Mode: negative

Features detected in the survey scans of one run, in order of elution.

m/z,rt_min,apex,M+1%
153.068,1.46,1.5e1,-
723.003,1.46,1.1e1,-
637.118,1.47,6.4e1,-
328.055,1.47,4.7e1,-
704.018,1.47,4.2e1,-
354.058,1.47,3.3e1,-
177.034,1.47,2.9e1,-
427.991,1.47,2.2e1,-
613.152,1.47,2.2e1,-
664.088,1.47,2.1e1,-
135.053,1.47,2.0e1,-
376.012,1.47,1.9e1,-
727.017,1.47,1.9e1,-
191.017,1.47,1.8e1,-
367.989,1.47,1.6e1,-
639.122,1.47,1.3e1,-
637.112,1.48,7.1e1,-
689.065,1.48,7.1e1,34
338.068,1.48,7.0e1,-
404.044,1.48,7.0e1,-
346.028,1.48,5.3e1,-
330.033,1.48,4.4e1,-
787.025,1.48,3.4e1,-
146.046,1.48,2.6e1,-
783.076,1.48,1.8e1,-
356.989,1.48,1.6e1,-
426.015,1.48,1.4e1,-
179.045,1.49,8.3e1,-
705.027,1.49,7.7e1,-
635.136,1.49,3.1e1,-
701.059,1.49,1.4e1,-
210.089,1.50,9.3e1,-
160.007,1.50,5.8e1,-
345.038,1.50,5.7e1,-
457.960,1.50,4.3e1,-
330.039,1.50,3.6e1,-
310.055,1.50,2.4e1,-
764.035,1.50,2.2e1,-
749.076,1.50,2.2e1,-
167.044,1.50,1.8e1,-
443.994,1.50,1.1e1,-
479.949,1.51,2.8e1,-
847.134,1.51,1.9e1,-
127.050,1.51,1.3e1,-
781.073,1.52,4.8e1,-
969.189,1.53,4.6e1,49
913.259,1.53,3.9e1,-
203.018,1.53,2.6e1,-
146.042,1.53,1.5e1,-
551.019,1.53,1.2e1,-
183.015,1.56,1.2e1,-
191.019,1.56,2.7e1,-
611.131,1.57,2.4e1,-
573.953,1.57,1.8e1,-
133.044,1.58,1.2e1,-
116.927,1.59,2.5e1,-
111.008,1.59,2.4e1,-
578.009,1.59,1.1e1,-
571.964,1.60,4.8e1,-
915.060,1.61,1.4e1,-
603.018,1.62,4.0e1,-
151.028,1.62,1.2e1,-
590.007,1.63,5.8e1,-
914.056,1.63,2.0e1,-
895.054,1.63,1.8e1,-
178.019,1.63,1.5e1,-
137.010,1.64,4.1e1,-
925.985,1.64,1.4e1,-
612.139,1.64,1.4e1,-
126.946,1.67,1.3e1,-
116.927,1.68,2.5e1,-
115.002,1.69,3.6e1,-
617.967,1.69,1.7e1,-
239.939,1.70,1.3e1,-
297.969,1.72,2.0e1,-
115.006,1.74,3.8e1,-
501.143,1.77,1.5e1,-
1075.315,1.78,3.5e1,-
617.968,1.79,1.1e1,-
137.007,1.80,3.7e1,-
128.031,1.81,3.7e1,-
331.121,1.84,1.8e1,-
554.129,1.84,1.4e1,-
272.084,1.84,1.4e1,-
120.992,1.84,1.9e1,-
647.197,1.85,1.7e1,-
685.184,1.86,2.5e1,-
1403.456,1.86,1.7e1,59
1207.363,1.87,6.0e1,-
341.105,1.87,3.7e1,-
645.180,1.87,2.4e1,-
254.071,1.87,1.3e1,-
861.175,1.88,2.1e1,-
383.115,1.88,1.8e1,-
427.150,1.88,1.7e1,-
452.040,1.89,3.8e1,-
671.070,1.89,2.9e1,-
163.039,1.89,1.7e1,-
765.221,1.89,7.5e1,-
651.094,1.89,7.4e1,-
